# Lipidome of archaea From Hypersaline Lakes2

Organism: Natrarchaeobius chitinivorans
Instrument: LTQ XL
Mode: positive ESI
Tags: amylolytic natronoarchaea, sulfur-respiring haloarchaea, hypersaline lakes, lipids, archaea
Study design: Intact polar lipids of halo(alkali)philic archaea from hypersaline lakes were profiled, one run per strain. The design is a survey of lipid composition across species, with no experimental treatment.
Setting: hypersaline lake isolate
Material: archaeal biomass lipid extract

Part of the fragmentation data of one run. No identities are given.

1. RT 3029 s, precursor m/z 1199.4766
Ion m/z: 1108.625 1088.723 1089.804 888.552 1182.050 1109.881 1179.687 899.307 898.489 843.039 1072.864 406.293 1196.244 897.619 841.806 987.838 1036.820 889.715 1180.743 1178.936 1163.291 1145.688
I(rel): 100 26 18 15 11 10 10 9 9 9 7 7 7 6 6 6 6 5 5 5 4 4

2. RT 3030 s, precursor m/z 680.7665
Ion m/z: 663.541 672.168 546.850 547.580 628.159 221.199 273.876 377.116 177.145 229.812 398.847 650.704 649.966 339.221 354.779 265.177 383.330 420.698 673.219 442.824 664.574 619.102
I(rel): 100 90 36 33 18 11 10 10 10 9 9 8 8 8 8 8 8 7 6 6 6 6

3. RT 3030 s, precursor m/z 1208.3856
Ion m/z: 1205.905 1162.110 1189.498 994.781 1191.642 1188.153 1153.920 1182.331 1024.298 1108.278 1192.559 629.411 1178.916 1141.879 1174.979 700.530 1173.221 996.101 1150.578 731.859 950.425 1147.878
I(rel): 100 68 54 45 37 32 26 23 22 22 22 20 19 17 17 16 16 15 14 14 14 13

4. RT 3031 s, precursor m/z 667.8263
Ion m/z: 659.202 547.125 615.263 363.945 273.873 650.871 341.753 637.720 251.736 357.282 636.932 548.094 265.169 221.114 320.052 385.694 309.306 407.776 660.187 386.451 539.266 317.792
I(rel): 100 39 13 12 11 10 9 9 9 8 7 7 7 6 6 6 5 5 4 4 4 4

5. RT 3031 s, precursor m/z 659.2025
Ion m/z: 547.005 341.711 221.238 229.765 363.840 637.421 273.098 313.293 251.727 357.201 319.849 614.874 524.730 273.815 385.804 494.149 538.606 407.820 199.206 652.259 458.961 353.392
I(rel): 100 42 33 32 29 26 23 21 20 18 18 15 13 12 12 12 11 10 8 8 8 8

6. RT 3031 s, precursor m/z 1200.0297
Ion m/z: 1108.949 1108.279 1088.731 1182.281 1089.701 888.640 1073.102 1179.619 987.662 889.702 988.653 1036.888 1180.888 421.422 662.561 1109.708 406.425 775.496 841.240 899.304 355.248 878.759
I(rel): 100 58 38 32 25 21 16 13 10 7 7 7 6 5 5 4 4 4 3 3 3 3

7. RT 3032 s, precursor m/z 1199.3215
Ion m/z: 1108.783 1088.721 1182.078 842.220 1108.115 732.584 897.039 843.036 898.148 786.008 1127.681 1089.761 888.434 785.148 1179.948 407.476 1165.977 889.601 953.908 787.520 987.698 1146.428
I(rel): 100 56 44 42 34 29 27 25 25 22 19 19 18 17 17 15 14 13 12 11 11 10

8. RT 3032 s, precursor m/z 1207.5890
Ion m/z: 1183.059 1189.568 1156.852 1204.991 1178.362 1190.895 1159.630 837.809 1162.249 993.486 1205.817 1068.145 1111.661 911.606 1181.367 931.767 1085.663 995.070 1176.198 1169.402 1094.766 1170.526
I(rel): 100 73 71 51 45 44 39 35 33 33 32 28 27 25 25 22 22 21 19 18 18 17

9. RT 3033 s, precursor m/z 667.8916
Ion m/z: 658.987 547.078 659.669 342.022 385.890 637.199 615.220 363.753 221.243 229.816 357.282 408.078 177.122 295.850 313.308 651.199 548.059 650.344 364.393 429.870 652.627 538.240
I(rel): 100 55 51 17 16 15 14 13 13 12 12 11 11 10 9 8 8 7 7 7 6 6

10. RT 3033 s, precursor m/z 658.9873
Ion m/z: 546.919 341.969 547.620 364.031 229.774 357.291 637.205 615.274 221.270 313.352 295.805 605.857 385.763 593.061 407.816 133.067 251.785 635.420 538.400 319.816 562.373 282.227
I(rel): 100 75 54 44 43 42 41 37 36 30 26 22 21 21 20 20 19 19 18 17 16 15

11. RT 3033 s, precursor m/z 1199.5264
Ion m/z: 1108.598 1088.713 1179.574 888.603 899.381 1182.172 1089.658 842.475 1073.112 889.594 987.651 1180.848 841.433 1098.351 843.264 406.444 421.474 1197.355 1161.771 1146.894 785.455 733.743
I(rel): 100 40 17 15 15 15 14 13 10 9 9 8 7 6 5 5 5 5 5 4 4 4

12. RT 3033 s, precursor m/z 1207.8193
Ion m/z: 1204.808 1160.963 1168.776 1195.986 1186.034 1108.582 1055.074 1167.453 1200.944 1205.454 1158.861 823.886 1187.394 1202.145 911.497 1179.872 1037.383 1122.250 1175.309 937.308 1141.290 423.293
I(rel): 100 48 39 39 38 30 29 28 28 28 26 25 23 20 19 18 17 15 15 15 13 13

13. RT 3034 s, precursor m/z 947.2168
Ion m/z: 897.563 606.499 878.730 677.503 821.881 247.262 459.496 906.755 588.258 813.008 859.174 935.153 748.624 944.716 929.531 360.308 857.474 589.362 678.701 923.411 936.035 822.888
I(rel): 100 58 36 36 34 28 27 25 25 22 22 20 18 16 16 16 14 14 12 11 11 11

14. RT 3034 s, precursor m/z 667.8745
Ion m/z: 659.029 659.641 546.876 547.562 637.246 341.979 363.962 385.771 357.277 615.724 265.136 229.747 177.158 313.288 614.907 309.290 429.974 538.316 650.397 524.779 319.899 606.083
I(rel): 100 48 38 35 20 17 15 12 10 10 10 10 9 9 8 8 7 7 7 6 6 6

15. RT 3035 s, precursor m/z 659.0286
Ion m/z: 546.877 637.127 363.703 615.092 341.932 221.214 229.776 385.771 319.745 547.566 313.366 177.177 407.966 357.373 295.721 265.234 133.080 326.263 537.941 428.229 538.626 353.344
I(rel): 100 60 41 39 36 35 32 29 22 20 20 20 19 19 17 16 14 13 13 13 12 11

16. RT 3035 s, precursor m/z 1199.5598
Ion m/z: 1108.614 1088.745 1182.010 888.577 1089.746 1160.740 1072.787 1109.655 1179.705 1197.003 1182.664 786.311 676.217 898.101 843.071 889.752 1145.930 988.794 406.337 987.511 1153.364 1175.778
I(rel): 100 23 22 21 13 13 10 10 8 8 6 6 6 6 5 5 5 5 5 4 4 4

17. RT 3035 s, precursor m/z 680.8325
Ion m/z: 663.522 672.231 547.181 664.473 650.162 273.861 376.995 251.844 671.168 177.133 548.128 229.778 670.153 398.787 628.737 339.319 538.248 354.814 265.222 673.123 309.273 449.862
I(rel): 100 79 44 16 9 9 9 8 8 7 7 7 5 5 5 5 5 5 4 4 4 3

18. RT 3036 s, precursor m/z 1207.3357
Ion m/z: 1205.146 1121.838 1187.944 1116.740 1189.020 1160.948 1191.957 980.367 1194.138 909.182 1123.833 1044.107 1025.160 1011.803 1158.401 580.521 1120.869 615.625 879.699 555.745 1122.533 993.856
I(rel): 100 43 35 30 29 24 17 17 15 15 14 14 12 12 12 12 11 11 11 11 10 10

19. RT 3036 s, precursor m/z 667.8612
Ion m/z: 658.981 659.622 546.862 547.589 615.154 363.960 385.917 637.234 341.987 273.804 221.252 177.097 295.756 357.345 313.378 229.843 649.479 251.838 650.447 407.793 319.891 265.163
I(rel): 100 44 41 29 23 20 14 14 13 13 12 12 11 10 10 10 9 8 8 7 7 7

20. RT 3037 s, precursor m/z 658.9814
Ion m/z: 546.818 251.782 341.806 385.874 637.079 221.252 547.531 357.247 614.964 295.838 177.151 243.183 265.280 317.755 407.914 282.330 363.752 309.155 577.319 637.803 652.645 493.862
I(rel): 100 40 35 33 29 29 28 25 24 20 19 15 15 13 13 12 12 11 11 10 10 8

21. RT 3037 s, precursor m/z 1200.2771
Ion m/z: 1108.626 1088.735 1089.714 888.677 1109.733 1073.253 1179.952 889.650 987.689 1182.307 988.694 1180.909 775.666 1037.731 1036.755 406.406 843.412 591.483 520.470 1182.979 662.640 421.271
I(rel): 100 24 15 11 11 10 9 8 8 8 4 4 4 4 3 3 3 3 3 3 2 2

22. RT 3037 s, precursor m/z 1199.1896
Ion m/z: 1108.310 1108.976 842.238 1088.698 897.232 898.220 406.395 786.101 675.509 899.343 785.059 841.280 1178.554 954.782 729.356 1196.772 787.791 843.318 1089.780 1153.330 676.597 730.358
I(rel): 100 84 77 73 71 66 62 57 49 43 40 36 34 31 31 30 29 28 27 25 24 24

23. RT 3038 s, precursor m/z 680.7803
Ion m/z: 663.512 672.207 547.104 664.592 221.179 628.261 671.184 377.116 673.274 251.911 383.193 177.177 548.026 229.742 398.680 670.029 649.990 650.772 420.867 443.165 265.125 353.236
I(rel): 100 54 32 11 9 7 7 7 7 7 6 6 6 5 4 4 4 4 4 4 4 4

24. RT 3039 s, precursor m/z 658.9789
Ion m/z: 547.045 615.086 385.759 363.764 341.857 357.307 637.259 408.002 538.533 265.288 295.810 251.853 593.082 480.660 177.181 605.892 319.718 199.167 525.119 577.165 317.794 473.845
I(rel): 100 20 18 17 15 12 10 10 9 9 9 9 8 8 8 7 7 5 5 5 5 5

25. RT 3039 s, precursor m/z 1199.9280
Ion m/z: 1108.792 1088.770 1089.783 1179.723 1182.310 888.735 987.729 1073.203 889.705 842.822 786.032 1191.173 1166.702 731.061 775.730 662.611 955.493 1180.888 787.465 898.593 988.634 1072.552
I(rel): 100 24 20 13 13 11 9 8 8 5 5 4 4 3 3 3 3 3 3 3 3 3

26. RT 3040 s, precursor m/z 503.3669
Ion m/z: 177.077 415.388 459.320 221.202 309.204 265.313 397.312 353.183 485.383 371.319 460.313 327.238 416.428 441.330 283.240 175.184 239.164 223.201 131.135 219.271 178.200 486.299
I(rel): 100 68 58 48 47 40 29 27 24 16 13 11 10 10 10 10 8 8 7 7 6 6

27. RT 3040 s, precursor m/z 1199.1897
Ion m/z: 1108.527 841.845 898.188 1088.778 731.676 732.683 786.307 406.452 1182.297 843.050 787.147 844.666 1087.679 730.310 897.300 1180.061 1145.690 785.471 899.401 953.421 814.952 675.623
I(rel): 100 88 61 56 50 37 34 32 32 29 26 24 22 22 22 21 20 18 17 17 17 15

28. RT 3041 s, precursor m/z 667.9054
Ion m/z: 659.203 547.182 615.162 364.005 341.861 251.722 177.214 660.216 637.091 357.251 221.222 295.762 229.795 548.036 265.194 650.731 313.363 317.970 407.725 385.687 649.896 309.363
I(rel): 100 50 13 13 9 9 9 8 8 8 7 7 7 7 7 6 6 6 6 5 5 5

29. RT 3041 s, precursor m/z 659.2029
Ion m/z: 546.872 615.201 637.089 386.074 341.818 265.174 273.757 357.360 251.716 547.622 363.784 313.352 221.178 229.750 538.264 207.834 319.852 295.793 309.293 524.629 471.972 561.894
I(rel): 100 38 31 26 25 20 19 18 18 16 16 15 13 13 12 12 12 11 9 9 9 8

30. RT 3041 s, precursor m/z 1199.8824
Ion m/z: 1108.824 1088.716 1108.220 888.750 1181.875 1089.681 1179.688 1073.307 1072.705 987.863 1161.547 406.494 988.804 889.818 898.122 1183.886 1037.875 1182.482 785.914 775.486 1114.191 1036.713
I(rel): 100 47 46 24 23 23 15 15 13 12 12 11 10 9 9 8 7 7 6 5 4 4

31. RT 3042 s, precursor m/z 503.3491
Ion m/z: 133.077 177.184 415.332 459.265 221.140 309.193 265.189 397.266 353.223 485.335 371.355 283.293 460.274 416.333 175.215 327.344 219.259 441.347 267.268 266.210 223.200 134.079
I(rel): 100 85 58 53 41 41 39 27 24 22 16 11 10 10 9 8 7 7 6 5 5 5

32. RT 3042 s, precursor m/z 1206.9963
Ion m/z: 1190.128 1204.839 1050.117 1203.822 1121.952 1120.909 1182.283 1189.121 1188.490 910.904 1172.882 1168.928 1160.976 1146.037 946.076 1140.087 686.628 933.340 929.458 823.976 407.443 1146.977
I(rel): 100 58 41 27 22 21 20 19 17 14 13 13 12 11 9 9 9 8 8 8 8 7

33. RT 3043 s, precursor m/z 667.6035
Ion m/z: 659.146 547.132 341.929 364.024 273.857 251.821 637.270 295.822 385.735 221.151 229.783 357.207 650.605 615.759 313.388 614.979 265.055 548.092 660.197 177.200 407.731 430.027
I(rel): 100 72 17 17 13 13 12 12 11 11 11 10 9 9 9 9 9 8 8 8 8 7

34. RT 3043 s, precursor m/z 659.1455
Ion m/z: 546.904 341.882 637.298 547.697 615.287 251.876 357.297 385.851 363.701 319.826 177.213 265.242 295.937 282.343 309.323 133.173 524.923 538.454 407.808 533.328 353.314 273.744
I(rel): 100 34 33 32 31 27 26 24 23 19 16 15 15 14 12 12 12 10 10 10 9 7

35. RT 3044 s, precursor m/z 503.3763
Ion m/z: 133.092 177.067 459.319 415.336 221.131 309.163 265.320 353.282 397.340 485.313 371.395 460.388 416.434 283.148 327.277 134.154 441.364 219.256 178.172 310.266 354.361 486.366
I(rel): 100 71 56 49 40 38 35 26 26 23 15 12 11 10 10 7 6 6 6 6 5 4

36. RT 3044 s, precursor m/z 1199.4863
Ion m/z: 1108.530 843.151 1088.680 888.528 1179.865 842.235 987.709 899.163 1072.830 1190.246 1182.378 1089.681 732.460 1163.680 898.058 733.565 955.187 1196.407 788.443 1073.669 1162.045 921.824
I(rel): 100 32 28 22 18 16 15 15 14 14 13 12 12 12 10 10 9 8 8 8 8 8

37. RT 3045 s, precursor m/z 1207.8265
Ion m/z: 1205.332 1181.462 1201.205 1184.406 1161.430 1167.819 1087.656 1191.323 1169.718 993.687 1111.121 971.779 995.935 1121.192 406.382 1041.785 458.494 1196.178 975.737 1187.434 1188.813 1078.030
I(rel): 100 64 37 25 22 22 21 20 15 14 14 14 13 13 13 13 12 12 12 12 12 11

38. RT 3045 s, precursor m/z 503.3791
Ion m/z: 133.065 177.083 459.436 415.411 309.242 221.130 265.197 353.239 397.285 485.336 371.342 416.454 327.233 460.417 283.189 175.215 223.276 441.355 486.433 178.110 239.254 310.298
I(rel): 100 84 59 51 41 38 35 26 26 18 16 14 12 12 11 10 7 7 6 6 6 6

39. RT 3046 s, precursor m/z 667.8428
Ion m/z: 659.202 547.170 363.987 341.749 273.883 637.201 614.986 251.868 357.191 295.748 221.140 615.773 385.781 407.745 649.301 650.390 538.763 660.225 651.309 319.761 313.352 177.169
I(rel): 100 39 12 10 10 10 10 9 9 8 8 8 8 8 7 6 6 5 5 5 5 5

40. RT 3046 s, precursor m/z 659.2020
Ion m/z: 546.912 637.308 615.313 342.027 363.888 221.235 251.729 357.378 273.738 177.174 548.031 265.132 385.944 538.506 313.288 309.228 502.870 298.216 549.159 605.683 636.397 524.741
I(rel): 100 54 41 40 27 26 24 22 20 19 15 14 13 12 12 11 10 10 10 10 10 9

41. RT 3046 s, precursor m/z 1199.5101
Ion m/z: 1108.867 1181.541 1108.240 1179.885 1164.587 1088.736 1182.274 1197.897 1178.237 888.724 899.573 900.218 843.269 786.040 787.274 1036.910 1073.457 733.648 1196.624 976.071 1081.067 1101.256
I(rel): 100 55 54 53 34 34 30 30 29 26 21 20 19 17 17 14 13 13 12 12 12 12

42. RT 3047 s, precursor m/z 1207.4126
Ion m/z: 1204.993 1123.466 1110.193 1122.065 1168.131 1148.402 1163.261 1179.487 928.871 994.320 869.140 1018.311 1085.561 1105.009 613.534 1021.571 1160.730 1186.733 1112.885 1051.157 1140.942 1207.414
I(rel): 100 61 60 58 48 43 42 40 40 37 33 33 32 29 27 26 24 23 22 22 21 20

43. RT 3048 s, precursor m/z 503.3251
Ion m/z: 133.059 177.138 459.321 415.314 221.168 309.198 265.176 353.280 397.326 485.346 371.319 416.384 327.299 460.432 283.181 175.133 441.390 134.083 178.153 239.212 267.290 310.197
I(rel): 100 80 65 60 40 39 38 29 25 23 18 12 10 10 9 9 8 7 6 6 6 6

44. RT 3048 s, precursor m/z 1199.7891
Ion m/z: 1108.505 1088.597 888.667 899.342 1089.671 406.436 987.659 1073.605 1182.260 1179.471 1174.296 898.291 1197.078 897.218 785.962 1109.561 1072.842 775.739 733.469 497.296 842.668 732.054
I(rel): 100 31 14 11 10 8 7 7 7 6 5 5 5 4 4 4 4 3 3 3 3 3

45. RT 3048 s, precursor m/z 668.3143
Ion m/z: 658.978 659.697 546.923 547.639 637.291 364.076 650.232 614.994 221.251 341.762 385.720 177.228 295.774 251.860 357.242 265.229 313.287 615.826 407.922 309.269 649.026 524.750
I(rel): 100 51 25 19 14 12 10 9 7 7 7 7 7 7 6 6 5 5 5 5 5 5

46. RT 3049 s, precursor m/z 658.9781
Ion m/z: 546.999 637.017 363.955 313.188 319.924 615.055 265.143 221.184 341.747 251.864 273.842 229.780 538.041 408.099 419.484 339.928 207.973 353.250 524.646 342.389 295.708 615.672
I(rel): 100 34 28 23 20 19 19 19 18 17 13 13 13 10 9 9 9 9 9 8 8 7

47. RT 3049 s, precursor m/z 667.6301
Ion m/z: 658.936 547.095 659.602 341.928 615.268 385.752 363.806 229.773 407.954 650.229 177.140 221.233 357.207 295.818 636.962 548.079 649.287 265.159 637.751 309.147 320.125 651.229
I(rel): 100 65 46 19 16 16 16 14 14 13 13 12 12 12 12 11 10 9 9 8 8 7

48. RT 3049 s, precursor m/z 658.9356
Ion m/z: 547.257 341.789 615.234 319.941 357.301 408.002 221.274 309.310 313.263 295.793 385.961 251.786 637.066 177.146 273.770 229.936 549.215 524.809 649.299 538.511 517.827 533.338
I(rel): 100 66 57 57 49 38 36 35 33 32 29 29 27 27 25 22 19 19 16 15 15 14

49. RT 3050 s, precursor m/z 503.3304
Ion m/z: 133.139 177.098 415.322 459.305 309.193 221.146 265.197 397.357 353.231 485.280 371.416 416.447 175.124 283.284 327.298 460.395 239.257 223.263 486.443 219.193 178.215 441.349
I(rel): 100 76 56 55 41 40 38 29 27 20 15 13 12 12 10 9 7 7 7 6 6 5

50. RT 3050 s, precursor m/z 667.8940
Ion m/z: 659.154 546.896 547.511 363.930 386.054 251.851 342.061 615.267 273.818 650.688 649.304 221.242 357.247 636.987 407.707 313.283 309.267 177.132 265.293 637.752 319.980 660.264
I(rel): 100 25 13 13 12 11 11 9 8 8 8 8 7 7 6 6 6 6 6 6 5 5

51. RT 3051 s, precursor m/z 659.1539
Ion m/z: 547.048 221.259 341.799 273.933 538.405 385.726 637.118 317.809 251.825 319.984 357.285 313.316 177.191 635.609 363.946 207.819 295.771 309.305 265.265 342.418 503.136 407.904
I(rel): 100 44 25 24 22 21 20 19 19 19 18 17 15 15 14 14 12 11 10 10 9 9

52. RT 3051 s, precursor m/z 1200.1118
Ion m/z: 1108.607 1088.629 1182.085 888.772 1179.670 1089.813 1109.491 1036.844 1072.746 897.580 987.729 1180.991 842.295 1197.770 843.342 988.469 406.349 1174.975 1107.701 1196.821 662.292 840.887
I(rel): 100 39 21 19 18 14 11 10 8 7 7 7 6 6 6 5 5 5 5 4 4 4

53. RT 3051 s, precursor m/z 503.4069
Ion m/z: 133.118 177.170 459.394 415.302 221.131 309.207 265.201 485.214 397.318 353.246 277.236 371.366 384.348 283.255 175.145 327.272 416.376 460.436 249.192 441.237 223.209 239.207
I(rel): 100 81 60 50 41 39 34 26 25 24 16 14 11 11 11 10 9 9 8 7 7 6

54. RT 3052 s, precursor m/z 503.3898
Ion m/z: 133.089 177.126 415.307 459.326 309.220 221.174 265.203 353.293 397.381 485.398 371.434 327.307 283.236 416.484 460.390 239.295 219.186 134.123 310.287 441.382 131.162 223.183
I(rel): 100 81 54 53 47 45 35 32 26 24 12 11 11 10 9 9 8 7 7 6 6 5

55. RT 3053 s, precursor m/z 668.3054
Ion m/z: 659.218 547.084 660.173 615.225 363.896 385.960 341.864 273.874 649.726 221.100 650.658 177.211 357.206 547.994 636.940 295.939 313.288 524.769 637.620 657.820 407.724 265.188
I(rel): 100 30 11 10 8 7 6 6 6 5 5 5 5 5 5 4 4 4 4 4 4 4

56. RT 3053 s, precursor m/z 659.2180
Ion m/z: 547.145 385.934 229.800 221.210 357.236 341.754 615.147 251.732 636.952 363.850 273.842 319.991 524.756 177.145 265.210 637.711 207.794 313.285 408.195 309.328 295.762 326.222
I(rel): 100 39 35 34 29 26 23 20 19 18 18 16 15 15 14 14 13 13 11 10 10 9

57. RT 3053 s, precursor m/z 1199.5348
Ion m/z: 1108.431 406.307 888.679 1088.774 1197.108 1179.913 898.112 676.277 1109.594 662.346 843.446 987.682 840.918 842.357 1182.021 1089.804 923.814 786.956 1189.207 1172.626 1162.818 1186.509
I(rel): 100 26 18 18 17 11 11 10 9 9 9 8 8 8 8 8 8 8 7 7 7 7

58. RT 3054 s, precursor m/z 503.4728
Ion m/z: 133.126 177.111 415.358 459.406 221.113 309.262 265.193 397.262 353.285 485.300 371.271 277.291 384.325 327.259 460.416 416.431 249.112 239.183 219.213 131.133 441.375 267.169
I(rel): 100 81 63 57 44 38 36 29 27 26 18 11 11 10 10 9 8 7 6 6 6 6

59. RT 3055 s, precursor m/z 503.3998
Ion m/z: 133.059 177.117 459.360 415.373 309.249 221.149 265.245 353.257 397.276 485.392 371.385 460.431 175.145 283.254 327.235 416.393 239.196 441.510 134.169 486.444 310.209 131.109
I(rel): 100 72 58 50 40 37 33 26 24 16 16 12 11 10 10 9 7 6 6 6 6 5

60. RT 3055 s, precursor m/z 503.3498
Ion m/z: 133.128 177.215 415.274 459.351 265.204 221.126 309.267 353.265 397.318 485.409 277.176 371.299 175.166 283.274 384.270 327.339 460.422 249.150 416.272 219.198 441.264 223.235
I(rel): 100 85 60 57 46 45 41 29 26 25 18 16 12 12 12 11 11 9 8 8 8 7

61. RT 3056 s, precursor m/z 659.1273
Ion m/z: 547.146 341.958 615.174 385.947 363.838 251.739 319.774 407.939 273.758 357.405 636.938 295.736 538.546 309.311 608.450 628.459 313.350 637.875 282.352 199.210 449.656 592.877
I(rel): 100 36 35 23 20 18 15 15 14 13 13 12 12 11 11 9 9 9 9 8 8 8

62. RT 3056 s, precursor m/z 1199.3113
Ion m/z: 842.136 1108.962 898.218 987.790 1108.331 1196.354 899.292 731.394 1165.013 1197.473 1177.929 888.886 841.030 1184.024 843.027 729.461 785.904 677.554 1125.857 1088.772 787.525 1084.607
I(rel): 100 76 75 70 68 56 55 53 47 40 38 35 32 32 31 31 30 25 25 24 24 23

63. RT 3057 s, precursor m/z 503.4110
Ion m/z: 133.139 177.129 459.377 415.386 309.228 265.219 353.324 397.326 485.349 371.413 283.143 460.462 416.353 175.203 327.349 486.305 441.304 239.236 219.179 220.748 398.390 223.234
I(rel): 100 67 57 52 30 30 21 21 20 13 11 10 10 9 9 7 6 5 5 5 5 5
